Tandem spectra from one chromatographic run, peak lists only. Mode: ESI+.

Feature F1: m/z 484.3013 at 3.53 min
484.3066 (999), 482.2740 (505), 212.0709 (419), 438.2863 (385), 135.0484 (362), 482.2346 (362), 438.3155 (356), 133.0827 (344), 110.0714 (339), 440.2904 (339), 125.0593 (333), 135.0761 (316), 140.0703 (316), 169.1332 (304), 291.1035 (304), 466.2856 (299), 423.0436 (293), 91.0488 (281), 228.9321 (281), 290.8966 (281), 438.3654 (281), 141.0909 (276), 314.1376 (270), 298.1255 (264), 351.2005 (258), 433.1865 (258), 288.0219 (235), 383.8606 (235), 464.2782 (235), 465.3047 (235), 299.1458 (230), 359.2633 (224), 152.0442 (218), 421.2220 (218), 260.1007 (184), 481.2317 (172)

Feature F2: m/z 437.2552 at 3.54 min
437.2489 (999), 109.1120 (734), 123.1159 (672), 418.3221 (645), 231.2086 (548), 231.1240 (539), 213.1173 (530), 395.0251 (530), 358.2053 (513), 167.0636 (486), 187.0804 (477), 367.2500 (469), 249.0759 (451), 306.1731 (424), 318.0962 (424), 181.1223 (407), 251.1351 (407), 402.1610 (398), 368.2488 (380), 127.1129 (371), 165.0884 (345), 412.8633 (345), 435.2203 (336), 351.1744 (327), 377.7779 (318), 377.2140 (300), 419.2333 (300), 329.2290 (292), 401.1291 (292), 403.1862 (292), 315.1708 (274), 223.1430 (265), 307.1409 (256), 417.1966 (212), 182.2048 (195), 123.0577 (150)

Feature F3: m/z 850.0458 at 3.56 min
807.9990 (999), 203.1065 (478), 149.0653 (459), 563.9746 (446), 319.9294 (440), 411.9468 (408), 355.1979 (396), 233.1168 (371), 847.8812 (371), 596.1802 (364), 434.0970 (358), 623.1603 (358), 416.0887 (352), 803.1406 (352), 844.2788 (352), 363.1092 (339), 807.9385 (339), 243.0266 (333), 175.0370 (320), 219.0550 (320), 850.0375 (320), 595.2001 (314), 226.0536 (308), 209.0708 (302), 491.2609 (302), 340.9128 (295), 475.1197 (295), 174.0967 (289), 268.0017 (289), 493.1132 (289), 825.9819 (289), 188.0796 (283), 311.1288 (283), 364.1896 (283), 473.1632 (283), 531.1384 (283)

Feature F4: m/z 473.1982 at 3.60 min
473.1976 (999), 454.9682 (145), 471.3746 (145), 305.1373 (140), 378.8680 (138), 368.2104 (128), 225.1220 (126), 254.1272 (126), 300.9742 (117), 120.0790 (114), 198.0893 (107), 251.0863 (103), 284.0880 (103), 255.0915 (100), 322.1222 (100), 163.0361 (93), 244.9642 (91), 315.1565 (91), 367.9283 (91), 433.2484 (91), 470.2574 (91), 265.1487 (84), 407.2356 (84), 238.1394 (82), 414.1891 (82), 252.1315 (75), 471.2411 (75), 356.1801 (72), 176.0958 (70), 403.2019 (63), 406.2333 (54), 249.1448 (51), 185.0548 (49)

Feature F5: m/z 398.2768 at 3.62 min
398.2769 (999), 129.0906 (580), 99.0534 (407), 147.1028 (374), 199.1147 (346), 139.0534 (335), 248.1105 (324), 151.0408 (318), 177.1129 (318), 178.0613 (312), 225.1072 (312), 117.0916 (268), 191.1277 (262), 327.2157 (257), 283.1640 (251), 171.1037 (246), 381.2554 (240), 290.1477 (234), 335.2000 (234), 396.1954 (234), 230.9910 (229), 353.1477 (229), 375.1357 (223), 396.2389 (223), 215.1448 (218), 221.0130 (218), 305.1339 (212), 365.1842 (206), 347.1922 (201), 382.2147 (201), 382.2497 (195), 395.0685 (184), 359.2368 (179), 395.0329 (156), 219.0962 (128), 392.7564 (128)

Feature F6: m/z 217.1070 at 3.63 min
217.1053 (999), 96.9986 (413), 154.9677 (413), 119.0834 (401), 173.0726 (376), 199.1680 (370), 115.0527 (204), 199.1259 (179), 105.0310 (148)

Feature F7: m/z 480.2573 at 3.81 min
283.1715 (999), 107.0480 (694), 217.0890 (457), 284.1789 (430), 349.1829 (372), 136.0737 (345), 467.6572 (336), 383.1459 (322), 190.1270 (318), 140.0662 (296), 282.0277 (296), 353.1962 (282), 361.1684 (278), 102.0654 (264), 189.1315 (260), 409.2076 (255), 161.0622 (251), 362.1854 (242), 478.3662 (242), 307.1651 (233), 268.1090 (224), 268.9723 (224), 271.7637 (224), 274.3456 (224), 353.0990 (224), 99.0454 (220), 225.1011 (206), 425.2459 (206), 167.1097 (202), 377.2098 (202), 162.0704 (193), 218.7961 (193), 346.2481 (188), 288.1667 (184), 410.1974 (184), 443.2232 (184)

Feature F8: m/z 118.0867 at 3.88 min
118.0862 (999), 102.0555 (99)

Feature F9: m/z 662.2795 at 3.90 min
209.0800 (999), 210.0905 (286), 191.0661 (282), 569.2945 (246), 345.1248 (232), 290.0970 (228), 153.0509 (224), 257.2010 (224), 492.0721 (221), 209.0364 (214), 233.0744 (214), 105.0697 (210), 530.3279 (203), 193.0852 (199), 573.3666 (199), 192.0700 (192), 208.0775 (188), 251.0878 (188), 279.1608 (188), 325.1585 (188), 415.1405 (188), 417.1477 (188), 159.0453 (185), 245.1167 (181), 151.0384 (174), 179.0681 (174), 219.1032 (174), 452.1995 (174), 183.0752 (166), 270.0886 (166), 278.0095 (166), 336.3366 (166), 532.1194 (166), 122.0629 (163), 152.0883 (163), 403.1534 (163)

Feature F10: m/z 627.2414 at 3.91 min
209.0827 (999), 181.0474 (759), 191.0695 (697), 204.1221 (627), 125.0593 (596), 451.2446 (511), 182.0626 (496), 526.3116 (488), 241.0905 (480), 293.1012 (472), 319.3525 (457), 328.1261 (457), 452.2756 (457), 625.3573 (449), 207.0722 (441), 284.1451 (441), 441.2586 (441), 573.6523 (434), 309.1648 (426), 530.9691 (410), 331.1217 (403), 359.1352 (403), 145.0954 (395), 177.0522 (395), 187.0750 (395), 491.2699 (395), 286.0650 (387), 215.1361 (380), 263.1263 (380), 151.0458 (372), 263.0876 (372), 272.0228 (364), 347.1848 (364), 413.2714 (356), 431.0789 (356), 523.3378 (356)

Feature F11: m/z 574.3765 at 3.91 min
225.1221 (999), 255.1805 (699), 451.4896 (677), 91.0526 (666), 343.1886 (655), 571.3311 (655), 107.0864 (644), 195.1042 (644), 403.2939 (621), 163.1123 (599), 122.0717 (588), 179.1054 (588), 238.9009 (588), 125.0615 (577), 301.2226 (577), 315.1713 (577), 465.2017 (555), 545.8213 (544), 153.0849 (533), 345.1358 (533), 359.1955 (533), 275.7932 (522), 574.3696 (522), 283.1039 (500), 235.1823 (488), 278.8985 (488), 359.1201 (488), 365.1881 (477), 359.1465 (466), 538.2266 (466), 189.1252 (455), 268.0701 (444), 571.2029 (422), 203.1094 (411), 475.0678 (411), 300.8501 (400)

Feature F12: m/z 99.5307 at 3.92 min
99.5308 (999), 97.0300 (593), 76.6294 (495), 80.2651 (49), 80.5272 (49)

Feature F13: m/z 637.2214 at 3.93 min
637.2208 (999), 521.2390 (227), 327.1295 (204), 259.2166 (201), 157.0934 (199), 184.0772 (182), 185.0711 (176), 389.3053 (176), 283.1140 (170), 325.1693 (170), 441.1502 (167), 444.0443 (165), 274.1812 (159), 417.1561 (159), 232.1679 (156), 113.0635 (153), 333.1579 (153), 617.2446 (153), 306.0828 (150), 399.1410 (148), 635.2963 (148), 148.0823 (145), 265.0841 (145), 367.2234 (145), 627.3759 (142), 628.7110 (142), 363.1472 (139), 635.2276 (139), 263.1006 (136), 235.0879 (133), 413.1907 (133), 635.3779 (133), 241.1153 (131), 161.0951 (128), 315.1250 (125), 397.7244 (125)

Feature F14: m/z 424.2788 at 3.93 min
378.2748 (999), 231.1285 (834), 378.3307 (780), 227.1550 (769), 387.2918 (736), 101.0598 (725), 265.0323 (714), 380.2897 (681), 112.0869 (670), 312.2063 (626), 140.1480 (615), 156.0749 (593), 422.2263 (593), 351.2267 (582), 369.1917 (560), 379.3405 (560), 110.0714 (549), 171.1012 (549), 387.1432 (549), 381.2944 (527), 376.2571 (516), 407.2158 (516), 98.9190 (505), 387.0767 (494), 265.1456 (483), 220.0861 (461), 295.2528 (461), 351.2527 (450), 201.1650 (439), 335.1856 (439), 405.2166 (439), 214.1168 (428), 369.1497 (428), 263.0812 (417), 374.1162 (406), 379.2824 (406)

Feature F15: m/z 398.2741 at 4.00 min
398.2745 (999), 143.1085 (531), 263.1617 (427), 135.0969 (364), 177.0865 (364), 140.0750 (358), 293.2214 (323), 349.2287 (323), 103.0771 (318), 221.0780 (312), 383.2453 (306), 199.1231 (294), 315.1777 (294), 340.8687 (294), 147.0992 (283), 121.0656 (277), 149.0538 (260), 341.2321 (260), 358.8639 (260), 380.2119 (260), 165.0884 (254), 145.1025 (243), 233.1228 (237), 366.2410 (225), 378.2338 (214), 277.1714 (208), 117.0895 (196), 304.1970 (185), 365.1538 (185), 275.0343 (167), 125.9211 (35), 271.8654 (35), 380.9255 (35)

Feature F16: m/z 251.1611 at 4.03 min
251.1626 (999), 233.1653 (432), 229.1035 (423), 151.9805 (398), 191.1756 (398), 117.0959 (390), 205.1486 (372), 194.9542 (296), 178.9192 (271), 128.1280 (262), 175.1080 (262), 234.1468 (110), 163.1478 (102), 154.1842 (51)

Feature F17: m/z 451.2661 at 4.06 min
449.2528 (999), 110.0734 (872), 432.2189 (776), 123.1173 (712), 213.1115 (701), 435.2536 (680), 220.0477 (670), 409.6745 (670), 179.1028 (648), 217.1117 (648), 414.2702 (648), 173.0962 (638), 250.1532 (638), 335.1841 (638), 201.1001 (606), 180.1125 (595), 296.1620 (595), 164.0734 (574), 201.1508 (574), 226.1135 (574), 302.1066 (553), 269.1127 (531), 417.1317 (531), 121.0263 (521), 155.1089 (521), 195.1348 (521), 308.0683 (510), 139.0793 (500), 210.1588 (489), 407.3080 (489), 153.0977 (478), 293.2095 (478), 340.1719 (478), 409.9804 (478), 435.1416 (457), 167.9538 (446)

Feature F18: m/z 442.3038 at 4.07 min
433.7742 (999), 426.2265 (881), 193.1295 (854), 148.1548 (815), 297.7961 (802), 179.1081 (789), 246.1324 (776), 153.0927 (762), 371.2571 (736), 362.0419 (723), 248.1826 (710), 409.2240 (710), 151.0751 (671), 191.1015 (671), 284.1622 (671), 249.0226 (657), 121.0985 (644), 165.0936 (644), 371.1805 (631), 245.1137 (618), 409.2642 (618), 227.0801 (592), 229.1517 (592), 277.2146 (592), 257.1691 (565), 309.3537 (565), 410.2541 (565), 389.2503 (539), 148.0677 (513), 239.1653 (486), 409.3809 (486), 440.2821 (486), 147.0969 (447), 401.1929 (447), 425.2421 (447), 262.0891 (421)

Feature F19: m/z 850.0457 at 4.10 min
808.0015 (999), 655.9866 (458), 236.9508 (438), 305.9923 (419), 629.1646 (406), 321.9440 (400), 558.3391 (393), 130.0705 (380), 313.1589 (380), 287.0645 (374), 371.1231 (374), 703.2109 (367), 279.1609 (361), 836.9651 (361), 385.1079 (354), 523.2697 (354), 357.1236 (342), 850.0443 (342), 315.1779 (335), 783.0545 (335), 194.0007 (329), 235.0939 (329), 207.0723 (322), 386.1307 (322), 805.3565 (322), 359.2181 (316), 225.1729 (309), 367.2424 (309), 369.1061 (309), 783.4161 (309), 324.0876 (303), 723.3213 (303), 747.4497 (303), 627.3060 (297), 653.2705 (297), 675.9721 (297)

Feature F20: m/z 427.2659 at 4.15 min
427.2699 (999), 162.0706 (553), 387.1316 (522), 326.6696 (515), 175.1371 (507), 204.0541 (507), 295.1846 (454), 207.0667 (447), 143.1100 (431), 141.0792 (424), 245.1480 (424), 400.1227 (424), 409.2564 (424), 194.0008 (416), 202.1019 (409), 289.0756 (394), 319.1218 (394), 425.2178 (394), 101.0599 (379), 283.2312 (379), 267.0947 (371), 377.2620 (371), 401.7985 (363), 99.0456 (356), 367.9553 (356), 155.0718 (348), 181.0449 (348), 211.0937 (348), 317.0902 (340), 395.2704 (333), 409.2282 (333), 425.1563 (325), 135.1132 (318), 181.1278 (295), 413.2515 (295), 117.0896 (280)

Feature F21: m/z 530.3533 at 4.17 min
530.3521 (999), 103.0748 (515), 479.3407 (515), 191.1454 (443), 362.2838 (431), 184.1095 (395), 227.0530 (377), 227.1698 (377), 465.2401 (377), 278.1911 (371), 200.0751 (365), 315.1530 (365), 404.1525 (353), 495.2918 (347), 147.1040 (341), 205.1030 (329), 215.1476 (317), 321.2450 (317), 471.2796 (305), 249.1511 (299), 508.0032 (299), 349.1989 (293), 163.1148 (287), 207.1379 (281), 254.9740 (281), 238.1547 (275), 247.1626 (275), 295.1808 (275), 521.0707 (269), 279.1873 (263), 422.3853 (263), 469.2104 (263), 476.3250 (263), 509.8194 (257), 261.1115 (245), 438.0364 (245)

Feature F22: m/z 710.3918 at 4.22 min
278.1904 (999), 233.1345 (505), 683.2382 (469), 117.0723 (366), 209.0766 (350), 155.0717 (345), 257.1563 (335), 557.8364 (314), 214.0934 (309), 589.1775 (304), 286.0684 (278), 686.2709 (278), 281.0739 (268), 301.1068 (268), 266.9288 (263), 233.1593 (258), 323.0970 (258), 132.9933 (252), 433.9438 (242), 404.1366 (237), 279.2604 (232), 375.4630 (232), 536.3281 (232), 467.2577 (227), 479.1059 (227), 271.0924 (221), 567.9955 (221), 247.1439 (211), 594.6717 (211), 657.3719 (211), 137.0727 (206), 189.0760 (206), 221.0751 (206), 337.1573 (206), 381.2205 (206), 383.9189 (206)

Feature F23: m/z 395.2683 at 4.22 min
118.0839 (999), 393.2351 (581), 164.1218 (446), 267.1548 (446), 333.2194 (439), 238.0904 (383), 359.2180 (369), 137.0936 (347), 308.1938 (347), 378.2493 (347), 153.1296 (340), 223.1371 (333), 99.0415 (326), 235.1396 (319), 321.1632 (319), 293.2135 (305), 303.1716 (305), 325.2158 (305), 363.2267 (298), 109.0974 (290), 207.1151 (283), 181.0474 (276), 297.1069 (276), 379.7238 (262), 173.1354 (255), 243.1196 (255), 281.1872 (255), 360.2096 (248), 379.2126 (241), 357.2277 (234), 177.0891 (227), 361.1761 (227), 375.2358 (220), 378.1024 (184), 251.2044 (163), 349.2101 (149)

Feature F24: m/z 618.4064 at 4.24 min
618.4042 (999), 260.2674 (790), 168.1084 (690), 379.2087 (636), 193.0852 (608), 566.1020 (590), 261.1340 (572), 103.0782 (545), 196.1384 (527), 569.4698 (527), 229.9558 (509), 209.1168 (500), 405.1923 (500), 464.2502 (481), 272.1342 (463), 273.1485 (463), 593.7654 (445), 140.0656 (427), 288.9232 (427), 166.0963 (409), 565.2131 (409), 373.9584 (400), 175.1080 (381), 221.1312 (381), 572.3483 (381), 616.3950 (381), 133.0895 (372), 364.1251 (363), 446.2501 (354), 549.1748 (354), 250.9051 (336), 323.0326 (336), 334.0073 (336), 504.2868 (336), 576.0686 (336), 301.1122 (327)

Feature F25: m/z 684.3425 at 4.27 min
217.1087 (999), 649.2986 (954), 353.2282 (763), 684.3389 (661), 155.0689 (642), 433.2092 (570), 173.0809 (555), 354.2295 (311), 667.3030 (308), 219.1110 (300), 389.1734 (289), 260.9960 (285), 405.2485 (285), 434.2162 (254), 524.3024 (254), 262.1470 (251), 471.9922 (247), 163.0717 (243), 278.1985 (243), 348.0151 (243), 323.1849 (228), 247.1002 (224), 283.0103 (213), 342.1767 (213), 539.2602 (209), 251.7372 (201), 668.3298 (201), 291.0289 (198), 433.2734 (198), 379.2050 (194), 387.2057 (194), 385.2289 (190), 427.2080 (190), 161.0598 (186), 315.0579 (186), 451.2616 (186)

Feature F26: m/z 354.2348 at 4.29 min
237.1098 (999), 155.1162 (929), 245.0824 (860), 129.0680 (833), 179.1027 (819), 290.1545 (819), 131.9773 (805), 267.1790 (805), 281.1472 (805), 316.1985 (805), 155.0717 (791), 249.1009 (791), 289.1159 (791), 190.0887 (777), 307.0955 (777), 97.0260 (735), 235.1365 (735), 244.2118 (721), 154.1225 (680), 331.2193 (652), 273.2569 (639), 288.9165 (625), 263.1649 (611), 286.1188 (611), 332.2114 (611), 139.1120 (597), 241.1213 (597), 337.1646 (583), 159.1155 (541), 256.1690 (541), 211.1484 (513), 255.2026 (472), 207.2238 (458), 301.1708 (458), 304.2074 (444), 233.1229 (402)

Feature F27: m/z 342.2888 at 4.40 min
342.2890 (999), 215.0602 (496), 121.0769 (446), 135.1199 (431), 128.9551 (424), 267.1695 (424), 306.6671 (410), 139.1026 (402), 179.1080 (402), 297.1137 (402), 325.2085 (388), 326.2238 (388), 259.1717 (359), 291.1916 (338), 156.0833 (323), 327.1940 (323), 289.2206 (316), 177.1288 (309), 307.2278 (302), 326.2526 (302), 155.1459 (295), 251.2106 (295), 327.2300 (295), 141.0909 (288), 163.0716 (288), 289.1801 (280), 244.9206 (273), 240.1314 (259), 291.2289 (251), 326.1987 (251), 133.0620 (244), 164.0810 (244), 223.2083 (230), 218.1673 (216), 76.0354 (165), 323.2398 (144)

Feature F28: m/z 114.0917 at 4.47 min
114.0911 (999), 114.1695 (166)

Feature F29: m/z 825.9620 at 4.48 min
825.9713 (999), 823.7896 (351), 735.5352 (347), 395.7484 (343), 737.9633 (313), 233.1320 (263), 433.9397 (263), 311.8445 (255), 299.9336 (251), 579.9130 (251), 185.1332 (242), 369.1151 (222), 239.9528 (217), 361.1194 (217), 697.1036 (217), 159.8561 (213), 809.4741 (213), 532.2477 (209), 675.8176 (201), 308.1031 (196), 336.8872 (196), 261.1147 (192), 183.9100 (188), 245.1073 (188), 355.9026 (184), 474.1669 (184), 207.0579 (180), 245.8985 (180), 693.9528 (180), 823.4073 (180), 483.2484 (176), 521.3613 (176), 701.6616 (176), 823.5214 (176), 241.8998 (171), 743.2379 (171)

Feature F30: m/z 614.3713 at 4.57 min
255.2321 (999), 163.0636 (590), 237.2189 (544), 145.0504 (368), 614.3782 (319), 255.2660 (260), 480.5643 (243), 219.2139 (236), 182.1671 (225), 247.1750 (222), 369.1836 (215), 193.0892 (208), 251.0404 (208), 299.1682 (208), 343.1073 (208), 215.1446 (201), 220.2127 (201), 361.7352 (198), 171.1790 (194), 394.1876 (194), 133.0872 (191), 273.2363 (191), 428.1860 (187), 440.2316 (187), 121.0984 (184), 127.0366 (184), 340.0286 (180), 135.1130 (177), 164.0631 (177), 245.1881 (173), 348.1446 (173), 597.4377 (173), 99.0454 (170), 319.2279 (170), 436.2864 (163), 612.2559 (163)

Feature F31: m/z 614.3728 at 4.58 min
255.2336 (999), 163.0590 (709), 273.2407 (602), 237.2196 (413), 256.2397 (410), 127.0379 (353), 614.3754 (337), 219.2096 (246), 435.2971 (246), 213.1809 (243), 520.1450 (227), 563.3993 (224), 128.0424 (211), 535.3428 (211), 611.3608 (208), 212.1344 (205), 255.2708 (205), 436.3048 (205), 119.0898 (202), 101.0277 (195), 345.2167 (189), 612.3117 (189), 135.1222 (186), 115.0356 (183), 514.3535 (183), 177.1114 (180), 191.0710 (176), 257.2394 (176), 329.1059 (176), 333.1574 (176), 461.2436 (176), 125.0925 (173), 200.1819 (173), 256.2801 (173), 431.2889 (173), 163.1502 (167)

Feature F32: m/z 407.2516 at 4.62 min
407.2557 (999), 405.2253 (568), 294.2285 (431), 336.9235 (408), 129.0521 (362), 307.9458 (344), 392.3426 (339), 405.3080 (333), 223.0596 (321), 121.0437 (316), 322.1790 (299), 116.0955 (281), 203.1007 (276), 287.8967 (253), 151.1091 (247), 391.2290 (235), 237.1586 (218), 371.2414 (218), 373.2357 (218), 139.0533 (212), 154.0928 (195), 133.1032 (190), 327.0176 (190), 390.2152 (184), 388.2386 (172), 191.1837 (144), 405.2800 (138), 260.1100 (126), 405.1880 (126), 253.0981 (86), 263.1164 (46), 384.2692 (34)

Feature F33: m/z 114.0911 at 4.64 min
114.0920 (999), 114.0504 (207), 113.0759 (172), 114.4223 (70)

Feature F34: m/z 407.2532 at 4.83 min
407.2555 (999), 139.0525 (924), 227.1248 (492), 99.0830 (378), 121.0372 (378), 179.1425 (363), 189.0677 (328), 292.9819 (328), 140.0538 (288), 257.0956 (283), 307.8762 (283), 118.0724 (273), 145.0977 (268), 359.8209 (268), 217.0910 (259), 175.0685 (253), 359.2277 (253), 205.1286 (239), 112.1184 (229), 137.0959 (229), 388.2270 (229), 259.0916 (214), 405.2250 (214), 97.1121 (204), 367.0859 (204), 375.2433 (204), 164.1166 (194), 353.2746 (194), 365.2106 (194), 370.1584 (189), 363.8898 (184), 390.1800 (184), 196.0966 (179), 388.8971 (179), 258.9380 (169), 405.1441 (159)

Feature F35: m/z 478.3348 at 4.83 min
406.2893 (999), 139.0510 (806), 165.0909 (715), 171.0802 (623), 476.2789 (568), 204.0936 (550), 422.2995 (541), 219.1020 (532), 305.1789 (532), 427.3062 (513), 443.2055 (513), 199.1174 (504), 252.2703 (504), 353.1214 (504), 140.0703 (495), 187.0232 (495), 211.1714 (495), 285.0403 (495), 288.2005 (495), 336.1869 (495), 221.0779 (477), 279.9883 (477), 334.9852 (477), 358.9541 (477), 135.0806 (467), 186.0783 (467), 442.3029 (467), 110.0650 (458), 285.0671 (458), 389.2147 (458), 463.2355 (458), 476.7588 (458), 123.0819 (449), 137.0982 (449), 380.2816 (431), 449.2997 (412)

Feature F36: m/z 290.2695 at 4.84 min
290.2718 (999), 273.1916 (828), 97.0985 (222), 254.2441 (198), 141.1263 (154), 95.0913 (140), 161.0673 (131), 242.2432 (131), 272.1638 (127), 87.0439 (120), 109.0621 (120), 216.0847 (120), 273.2668 (120), 257.0160 (118), 276.2687 (116), 90.9710 (113), 255.2465 (113), 109.0989 (109), 122.1003 (109), 142.0725 (109), 274.1971 (107), 265.0452 (98), 245.1945 (96), 257.2105 (96), 239.1990 (93), 155.1410 (91), 136.1224 (89), 151.1459 (87), 99.0435 (80), 272.2556 (73), 236.2383 (71), 147.1161 (69), 151.0457 (69), 275.8228 (58), 257.8293 (49), 273.9903 (33)

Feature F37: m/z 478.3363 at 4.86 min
274.2601 (999), 149.1340 (944), 275.2124 (944), 424.3079 (931), 463.1929 (931), 222.0901 (917), 442.3115 (890), 320.0847 (862), 387.1743 (835), 317.0900 (821), 298.0877 (780), 165.1267 (766), 293.0604 (739), 328.2521 (725), 459.2439 (725), 122.0256 (712), 311.2831 (698), 342.1876 (698), 155.1088 (684), 369.2259 (671), 383.7787 (671), 202.0653 (657), 406.2895 (657), 179.0655 (643), 166.0860 (630), 275.1168 (630), 204.0823 (616), 228.1357 (602), 258.1487 (602), 434.1427 (588), 95.0874 (575), 361.1874 (575), 228.0876 (561), 299.0667 (561), 202.0427 (547), 403.1661 (547)

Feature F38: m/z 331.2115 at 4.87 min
149.0602 (999), 171.1049 (708), 313.1957 (610), 143.1051 (558), 189.1107 (511), 154.0929 (399), 279.2039 (342), 185.1224 (333), 271.0433 (305), 121.1006 (295), 211.0964 (277), 190.1149 (267), 226.2210 (267), 286.1927 (267), 158.9675 (263), 302.1479 (253), 277.2220 (249), 304.0757 (249), 195.1319 (244), 249.1511 (244), 129.0522 (235), 215.1156 (235), 288.9165 (225), 233.1987 (220), 219.2110 (211), 257.0957 (211), 297.2028 (211), 295.1843 (206), 315.1177 (206), 97.1034 (202), 226.1194 (202), 125.0942 (197), 163.0996 (197), 268.1742 (197), 190.9476 (188), 191.1124 (169)

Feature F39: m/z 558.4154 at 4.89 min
558.4125 (999), 175.1310 (917), 117.0916 (850), 525.2992 (818), 541.3963 (619), 269.1646 (570), 279.0278 (561), 367.2916 (561), 233.1743 (545), 523.3572 (545), 485.6941 (528), 389.2303 (520), 445.2942 (520), 116.0806 (503), 169.1021 (495), 147.1151 (487), 339.1970 (487), 478.6749 (487), 124.0830 (479), 355.1902 (471), 324.2341 (462), 445.2713 (438), 521.3480 (438), 101.0977 (429), 195.0957 (429), 317.2208 (429), 543.4131 (421), 107.9624 (405), 193.1210 (396), 243.1163 (388), 483.2438 (388), 300.9154 (380), 313.2079 (380), 507.3759 (380), 542.3884 (380), 126.8328 (371)

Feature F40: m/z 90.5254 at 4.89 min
79.0179 (999)

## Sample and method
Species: Homo sapiens
Acquired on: maXis
Time: week 9
Material: skin swab, Face
Method: C18 positive ESI, maXis Q-TOF
Treatment: personal products resumed
Clinical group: healthy
Dataset: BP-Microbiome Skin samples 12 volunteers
